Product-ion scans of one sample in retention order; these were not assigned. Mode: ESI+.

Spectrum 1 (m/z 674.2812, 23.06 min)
idx|m/z|I(rel)
1|91.0540|2.4
2|268.9783|79.6
3|270.9577|2.5
4|285.0096|22.5
5|286.9889|52.3
6|288.9682|5.7
7|290.9478|2.4
8|303.0195|11.6
9|304.9990|29.4
10|343.0301|3.2
11|345.0100|12.9
12|361.0409|100.0
13|379.0517|15.1
14|385.0762|21.1

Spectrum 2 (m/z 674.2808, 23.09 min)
idx|m/z|I(rel)
1|63.9891|2.1
2|91.0541|2.1
3|106.8619|2.1
4|118.9030|2.4
5|153.0683|3.9
6|206.7635|2.3
7|224.8246|2.1
8|235.8775|2.0
9|268.9780|69.6
10|285.0096|23.0
11|286.9888|49.7
12|288.9675|6.8
13|303.0192|8.3
14|304.9994|28.8
15|343.0296|2.7
16|345.0082|10.9
17|346.1303|2.4
18|361.0406|100.0
19|379.0518|12.2
20|385.0768|21.2
21|401.1594|2.2
22|424.0578|2.2
23|497.9114|2.3
24|523.4503|2.3
25|525.1461|2.1
26|591.5363|2.2
27|622.2223|2.8
28|662.6804|2.5
29|669.9991|2.5

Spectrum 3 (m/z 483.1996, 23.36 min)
idx|m/z|I(rel)
1|58.0737|2.7
2|66.9346|2.5
3|71.0853|2.5
4|71.9316|3.8
5|78.1029|2.7
6|82.9226|3.0
7|116.9921|15.6
8|125.8801|2.5
9|136.1487|2.9
10|152.9342|2.7
11|198.9647|100.0
12|224.9430|5.0
13|238.7311|2.8
14|242.9543|48.7
15|283.9459|2.6
16|311.0906|10.4
17|327.0846|73.0
18|330.8738|2.6
19|353.0609|3.0
20|355.0796|26.2
21|371.0746|48.4
22|483.1994|40.8

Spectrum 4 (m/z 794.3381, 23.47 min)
idx|m/z|I(rel)
1|54.0520|5.2
2|109.1004|5.5
3|127.1224|7.1
4|152.0613|22.7
5|153.0695|100.0
6|167.0852|24.2
7|207.2043|6.5
8|253.8976|6.0
9|268.9762|17.6
10|286.9856|13.5
11|288.9666|20.8
12|345.0083|27.0
13|346.9880|11.0
14|363.0179|7.0
15|364.9956|7.0
16|369.0452|6.9
17|405.0091|27.7
18|421.0415|45.5
19|423.0197|73.4
20|441.0292|47.3
21|463.0858|15.8
22|486.0180|6.7
23|540.9839|6.1
24|560.4086|6.5
25|708.7275|7.2
26|773.3037|7.3

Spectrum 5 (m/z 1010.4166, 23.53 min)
idx|m/z|I(rel)
1|51.8958|2.6
2|59.0392|3.0
3|63.9308|3.3
4|66.0881|3.0
5|72.0083|3.5
6|73.0947|3.6
7|101.8666|3.1
8|113.1094|2.9
9|124.9177|3.0
10|133.9788|2.7
11|152.8642|2.9
12|173.0422|3.9
13|199.0568|3.2
14|202.0860|2.9
15|231.0293|2.9
16|235.0795|3.5
17|249.0406|100.0
18|255.0664|8.3
19|301.8054|3.1
20|305.0305|9.9
21|307.0270|10.2
22|325.0687|4.7
23|365.0484|12.6
24|367.0256|7.5
25|381.0621|5.8
26|383.0586|4.8
27|385.0394|15.0
28|435.5331|2.9
29|520.4834|3.4
30|543.6677|3.3
31|873.6757|3.4

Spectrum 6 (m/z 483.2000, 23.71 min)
idx|m/z|I(rel)
1|65.0393|4.5
2|66.9066|4.5
3|71.9310|4.8
4|75.9106|4.8
5|77.0514|4.9
6|134.1742|7.0
7|135.8834|5.5
8|189.2318|5.7
9|198.9646|93.8
10|224.9424|11.6
11|233.1743|4.9
12|242.9546|71.8
13|287.8573|6.2
14|311.0889|58.8
15|313.0040|5.6
16|337.0258|5.0
17|354.2027|4.7
18|355.0794|72.8
19|358.9619|5.4
20|371.0753|94.8
21|483.1996|100.0

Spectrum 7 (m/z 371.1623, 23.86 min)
idx|m/z|I(rel)
1|76.9516|3.2
2|94.0374|3.7
3|121.0512|4.2
4|142.8227|4.0
5|150.1234|3.4
6|165.0962|4.5
7|371.1636|100.0

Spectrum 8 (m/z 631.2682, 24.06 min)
idx|m/z|I(rel)
1|142.9388|10.3
2|311.1263|22.9
3|343.1310|100.0
4|361.1394|4.5

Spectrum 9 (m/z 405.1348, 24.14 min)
idx|m/z|I(rel)
1|90.9910|4.2
2|92.9480|2.9
3|115.9639|93.3
4|128.0004|11.2
5|130.9999|9.7
6|133.9745|100.0
7|135.0625|2.8
8|140.0002|8.5
9|140.9957|4.8
10|142.9999|13.3
11|145.0156|31.8
12|146.0119|2.9
13|151.9845|4.1
14|154.0157|4.5
15|155.0365|14.7
16|155.9954|19.6
17|156.9909|11.8
18|157.0155|4.9
19|158.0111|5.3
20|158.9950|3.0
21|159.0313|7.6
22|161.0104|9.9
23|163.0263|4.8
24|168.0318|6.4
25|170.0110|4.9
26|171.0309|6.3
27|173.0113|6.3
28|173.0468|12.2
29|181.0523|5.1
30|187.0250|4.7
31|199.0627|4.8
32|211.0988|16.6
33|213.9309|19.8
34|231.9416|28.5
35|241.1090|10.1
36|301.7242|2.9

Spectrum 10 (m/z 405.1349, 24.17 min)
idx|m/z|I(rel)
1|115.9639|97.0
2|116.9843|3.4
3|128.0005|12.4
4|130.9999|9.7
5|133.9745|100.0
6|139.9877|4.8
7|140.0004|7.3
8|140.9952|5.2
9|143.0000|12.5
10|145.0157|34.2
11|149.0105|3.1
12|151.9857|3.0
13|154.0159|5.2
14|155.0366|10.6
15|155.9953|24.2
16|156.9906|14.5
17|157.0154|3.7
18|158.0114|3.5
19|159.0314|5.4
20|161.0102|13.0
21|163.0265|8.4
22|168.0321|4.5
23|169.0524|4.5
24|170.0108|3.7
25|171.0309|5.5
26|173.0104|5.2
27|173.0466|12.3
28|175.0262|2.9
29|181.0520|6.5
30|184.0254|2.6
31|185.0475|4.1
32|199.0626|3.6
33|211.0988|14.8
34|213.9312|21.2
35|231.9418|30.1
36|241.1095|10.4

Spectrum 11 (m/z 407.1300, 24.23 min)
idx|m/z|I(rel)
1|115.9639|13.5
2|117.9594|94.0
3|129.9960|10.7
4|132.9953|8.9
5|133.9745|18.4
6|135.9700|100.0
7|141.9833|3.1
8|141.9954|9.7
9|142.9909|5.7
10|144.9960|9.3
11|145.0163|4.4
12|147.0112|38.1
13|156.0118|5.2
14|157.0319|10.3
15|157.9904|18.3
16|158.9858|11.4
17|159.0116|5.7
18|160.0057|3.6
19|160.9902|5.0
20|161.0266|5.6
21|163.0056|12.7
22|165.0222|6.5
23|170.0265|4.6
24|173.0275|4.6
25|173.0464|3.5
26|175.0063|3.4
27|175.0423|16.5
28|177.0205|3.6
29|183.0467|5.1
30|185.0622|3.3
31|187.0432|3.9
32|189.0218|5.6
33|213.0947|13.1
34|215.9264|23.0
35|233.9373|34.1
36|243.1057|10.1

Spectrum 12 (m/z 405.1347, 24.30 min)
idx|m/z|I(rel)
1|115.9638|98.4
2|116.9845|3.5
3|128.0003|13.1
4|130.9999|8.2
5|133.9745|100.0
6|139.9886|4.1
7|140.0000|8.6
8|140.9954|4.6
9|142.9999|13.0
10|145.0156|35.7
11|149.0109|2.4
12|154.0155|3.6
13|155.0363|9.9
14|155.9952|24.0
15|156.9907|13.5
16|157.0155|5.1
17|158.0109|5.7
18|158.9947|3.0
19|159.0311|6.4
20|161.0105|11.3
21|163.0260|5.2
22|168.0315|3.0
23|169.0528|3.8
24|170.0110|4.0
25|171.0310|5.3
26|173.0101|3.3
27|173.0468|13.2
28|181.0518|6.5
29|183.0672|2.6
30|185.0473|3.8
31|199.0621|3.7
32|211.0990|15.9
33|213.9311|22.7
34|231.9418|27.0
35|236.9467|2.6
36|241.1095|10.7

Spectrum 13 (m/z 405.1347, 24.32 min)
idx|m/z|I(rel)
1|115.9638|100.0
2|116.9843|3.4
3|128.0003|10.6
4|131.0001|8.7
5|133.9745|93.7
6|139.9877|4.1
7|140.0003|9.3
8|140.9956|5.2
9|143.0000|14.0
10|145.0156|35.0
11|146.0111|2.2
12|154.0158|4.9
13|154.9999|2.3
14|155.0366|9.9
15|155.9952|20.7
16|156.9904|12.1
17|157.0155|4.3
18|158.0107|5.7
19|159.0311|5.9
20|161.0106|9.8
21|163.0259|5.2
22|168.0318|5.1
23|169.0525|3.5
24|170.0103|3.4
25|171.0312|5.1
26|173.0106|3.6
27|173.0470|14.7
28|181.0518|7.9
29|183.0676|2.2
30|185.0471|3.6
31|196.0629|2.4
32|199.0618|3.2
33|211.0987|14.9
34|213.9309|20.1
35|231.9417|28.1
36|241.1100|8.0

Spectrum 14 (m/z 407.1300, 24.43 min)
idx|m/z|I(rel)
1|115.9638|18.1
2|117.9593|86.5
3|118.9799|3.1
4|129.9959|10.4
5|132.9954|10.1
6|133.9741|15.4
7|135.9699|100.0
8|141.9834|4.1
9|141.9960|8.5
10|142.9908|4.8
11|144.9957|11.9
12|145.0152|5.7
13|147.0111|35.5
14|155.9946|3.7
15|156.0112|4.0
16|157.0320|11.5
17|157.9909|21.9
18|158.9857|13.1
19|159.0114|4.1
20|160.0060|7.0
21|161.0266|6.6
22|163.0059|11.9
23|165.0210|6.1
24|170.0267|5.5
25|171.0478|3.1
26|172.0059|3.8
27|173.0271|5.3
28|175.0060|3.6
29|175.0420|14.4
30|183.0474|4.8
31|187.0418|3.8
32|201.0579|3.2
33|213.0940|9.5
34|215.9270|23.8
35|233.9370|27.1
36|243.1043|7.8

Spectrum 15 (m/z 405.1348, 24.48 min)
idx|m/z|I(rel)
1|92.9477|3.2
2|115.9638|100.0
3|116.9843|2.9
4|128.0002|9.8
5|130.9999|8.7
6|133.9744|90.9
7|139.9883|4.5
8|140.0001|8.1
9|140.9956|4.2
10|143.0000|11.3
11|145.0156|33.1
12|149.0107|2.6
13|154.0163|3.6
14|155.0365|10.7
15|155.9951|21.2
16|156.9903|11.5
17|157.0152|4.3
18|158.0108|4.0
19|158.9947|2.8
20|159.0314|6.4
21|161.0106|9.9
22|163.0261|5.4
23|168.0315|3.7
24|169.0521|3.3
25|170.0111|3.2
26|171.0308|3.3
27|173.0105|3.9
28|173.0468|11.3
29|181.0519|5.5
30|185.0462|3.6
31|187.0273|3.1
32|199.0620|3.8
33|211.0990|17.4
34|213.9311|24.0
35|231.9417|28.6
36|241.1091|9.9

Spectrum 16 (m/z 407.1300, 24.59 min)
idx|m/z|I(rel)
1|104.0691|3.5
2|115.9637|17.2
3|117.9592|99.8
4|118.9790|3.5
5|127.9793|3.5
6|129.9957|11.1
7|132.9949|11.1
8|133.9744|15.4
9|135.9698|100.0
10|141.9830|5.3
11|141.9950|7.4
12|143.0155|3.4
13|144.9956|12.8
14|145.0155|6.8
15|145.9898|4.8
16|147.0112|38.5
17|148.0060|3.8
18|155.9942|5.5
19|156.0111|5.8
20|157.0322|11.9
21|157.9906|16.3
22|158.9854|14.8
23|160.9898|5.6
24|163.0057|9.0
25|165.0211|6.6
26|167.7913|3.2
27|170.0271|3.6
28|173.0261|5.2
29|175.0411|12.5
30|183.0460|6.4
31|211.0981|4.6
32|213.0587|3.4
33|213.0947|18.0
34|215.9265|22.6
35|233.9364|24.5
36|243.1042|11.3

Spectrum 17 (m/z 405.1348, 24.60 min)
idx|m/z|I(rel)
1|115.9638|100.0
2|116.9843|3.4
3|128.0002|9.1
4|130.9996|8.3
5|133.9744|92.2
6|134.9951|3.0
7|139.9877|4.0
8|140.0002|8.8
9|140.9957|6.4
10|142.9998|13.8
11|145.0155|31.1
12|146.0114|3.2
13|154.0160|3.7
14|155.0365|10.3
15|155.9950|20.8
16|156.9907|15.9
17|157.0158|5.6
18|158.0105|5.9
19|158.9953|3.2
20|159.0316|5.4
21|161.0104|9.0
22|163.0262|8.0
23|168.0321|5.3
24|169.0526|4.8
25|170.0101|3.2
26|171.0304|6.4
27|173.0105|4.1
28|173.0470|12.8
29|181.0521|4.3
30|185.0472|5.1
31|199.0630|4.1
32|211.0991|18.7
33|213.9312|22.4
34|231.9418|27.8
35|236.9486|3.9
36|241.1094|7.5

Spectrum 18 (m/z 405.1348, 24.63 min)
idx|m/z|I(rel)
1|115.9638|100.0
2|116.9840|4.9
3|128.0003|10.5
4|130.9999|10.8
5|133.9744|90.9
6|139.9870|3.8
7|139.9997|8.0
8|140.9951|4.3
9|143.0003|12.1
10|145.0155|33.0
11|149.0106|2.6
12|153.0207|4.2
13|153.0422|2.7
14|154.0154|2.8
15|155.0357|9.9
16|155.9951|24.0
17|156.9906|17.0
18|157.0157|3.9
19|158.0097|5.5
20|159.0306|5.5
21|161.0105|12.7
22|163.0255|5.8
23|168.0315|6.6
24|169.0519|4.7
25|170.0105|3.0
26|171.0310|6.5
27|173.0102|4.7
28|173.0466|13.4
29|175.0260|4.1
30|181.0512|4.3
31|188.8106|2.8
32|211.0984|16.0
33|213.9316|21.5
34|231.9416|26.6
35|241.1104|9.5
36|379.1786|2.6

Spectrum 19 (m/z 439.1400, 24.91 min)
idx|m/z|I(rel)
1|118.9672|9.7
2|191.0360|8.7
3|192.0111|8.0
4|193.0315|24.7
5|195.0110|18.1
6|207.0477|16.1
7|209.0268|18.6
8|219.0464|14.2
9|219.0620|14.8
10|220.0554|35.9
11|221.0631|82.5
12|232.0754|13.8
13|233.0618|30.6
14|233.0814|9.2
15|234.0708|100.0
16|235.0787|53.5
17|237.0582|11.8
18|246.0918|8.8
19|247.0779|10.7
20|248.0863|44.3
21|249.0943|9.6
22|275.1100|14.0
23|276.1180|23.1
24|288.9854|8.8
25|301.0199|13.6
26|313.0199|26.7
27|314.0285|8.4
28|327.0348|10.4
29|328.0431|8.2
30|336.1628|21.4
31|355.0682|13.9
32|359.1859|8.6
33|411.1154|22.3
34|416.1199|23.6
35|434.1307|45.0
36|439.1369|10.2

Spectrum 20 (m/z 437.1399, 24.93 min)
idx|m/z|I(rel)
1|116.9717|7.2
2|190.0157|8.1
3|191.0362|19.3
4|193.0156|17.3
5|194.0231|5.6
6|205.0518|14.8
7|207.0313|14.6
8|208.0399|5.6
9|211.0261|6.0
10|217.0530|13.1
11|218.0601|37.9
12|219.0676|89.5
13|231.0679|34.3
14|232.0754|100.0
15|233.0831|45.3
16|235.0623|11.8
17|245.0841|9.2
18|246.0911|31.3
19|247.0988|7.9
20|272.9717|5.5
21|273.1158|17.0
22|274.1224|20.9
23|286.9898|6.8
24|290.9837|6.0
25|297.0095|7.5
26|299.0243|13.0
27|311.0244|21.7
28|312.0323|7.5
29|313.0397|8.6
30|325.0403|5.7
31|334.1671|13.9
32|353.0715|9.4
33|409.1180|21.4
34|414.1231|19.1
35|432.1342|34.2
36|437.1399|7.0

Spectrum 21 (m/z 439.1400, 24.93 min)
idx|m/z|I(rel)
1|118.9671|8.7
2|192.0112|7.5
3|193.0314|19.6
4|195.0107|20.1
5|207.0472|12.7
6|209.0261|10.4
7|213.0215|8.2
8|219.0476|18.5
9|219.0676|16.1
10|220.0551|44.0
11|221.0628|98.5
12|232.0753|14.9
13|233.0627|38.0
14|234.0704|100.0
15|235.0783|43.5
16|237.0581|13.5
17|247.0792|9.7
18|248.0858|31.1
19|275.1094|16.3
20|276.1172|18.9
21|288.9839|10.8
22|292.9788|7.1
23|299.0057|7.5
24|301.0203|13.4
25|313.0193|26.4
26|314.0262|8.2
27|315.0358|7.9
28|317.0125|7.0
29|327.0346|9.8
30|336.1627|16.0
31|341.0492|10.3
32|355.0671|12.3
33|359.1863|14.0
34|411.1152|21.7
35|416.1190|19.9
36|434.1299|44.8

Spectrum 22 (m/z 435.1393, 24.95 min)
idx|m/z|I(rel)
1|91.0539|5.6
2|131.0854|3.3
3|145.1011|2.4
4|178.9784|2.0
5|191.0149|2.5
6|209.0261|3.3
7|267.0829|5.0
8|269.0982|6.4
9|270.1071|2.3
10|285.0938|4.4
11|349.0566|3.8
12|351.0716|7.0
13|353.0817|2.2
14|361.0757|2.1
15|365.0714|3.6
16|367.0653|13.0
17|369.0811|38.7
18|371.0952|3.0
19|379.0872|4.5
20|387.0932|5.3
21|389.1070|37.2
22|392.0970|5.3
23|394.1124|3.9
24|405.1030|2.5
25|407.1180|100.0
26|412.1234|37.6
27|430.1339|17.8
28|435.1381|6.1

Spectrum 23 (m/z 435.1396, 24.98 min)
idx|m/z|I(rel)
1|91.0538|6.5
2|131.0849|2.4
3|145.1010|2.1
4|191.0153|2.2
5|209.0256|4.0
6|267.0830|4.1
7|269.0982|6.4
8|270.1068|2.2
9|285.0929|3.6
10|349.0557|3.8
11|351.0710|7.3
12|361.0754|2.2
13|365.0720|5.5
14|367.0659|11.5
15|369.0811|35.0
16|371.0977|2.3
17|379.0859|4.1
18|387.0924|7.0
19|389.1072|38.5
20|392.0966|5.4
21|394.1088|3.0
22|407.1179|100.0
23|407.1549|3.9
24|412.1232|35.8
25|430.1334|19.0
26|435.1407|6.1

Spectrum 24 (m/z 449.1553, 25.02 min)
idx|m/z|I(rel)
1|50.9065|5.2
2|92.0457|6.2
3|103.9152|5.0
4|140.8989|5.1
5|203.0522|10.1
6|212.1870|6.5
7|217.0665|7.1
8|231.0809|6.8
9|252.2365|6.0
10|254.9763|35.7
11|268.9933|37.7
12|272.9859|10.5
13|287.1454|16.5
14|288.1076|5.5
15|295.1418|6.0
16|297.1229|5.6
17|313.0191|12.2
18|326.9611|16.5
19|351.0702|10.9
20|365.0890|23.5
21|369.0811|93.3
22|383.0970|75.3
23|387.0934|10.0
24|392.0973|11.7
25|403.1195|20.9
26|421.1328|58.8
27|426.1396|100.0
28|444.1498|63.3
29|444.8190|6.1
30|449.1522|15.8

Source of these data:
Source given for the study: environmental samples
Instrument: Q Exactive
Study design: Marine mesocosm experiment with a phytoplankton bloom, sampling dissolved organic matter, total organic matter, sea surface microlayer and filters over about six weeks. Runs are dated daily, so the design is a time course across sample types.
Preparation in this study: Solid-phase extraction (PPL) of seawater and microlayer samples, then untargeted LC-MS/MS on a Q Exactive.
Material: sea surface microlayer
Extract: solid-phase extraction (PPL)
Setting: seaspray mesocosm
Data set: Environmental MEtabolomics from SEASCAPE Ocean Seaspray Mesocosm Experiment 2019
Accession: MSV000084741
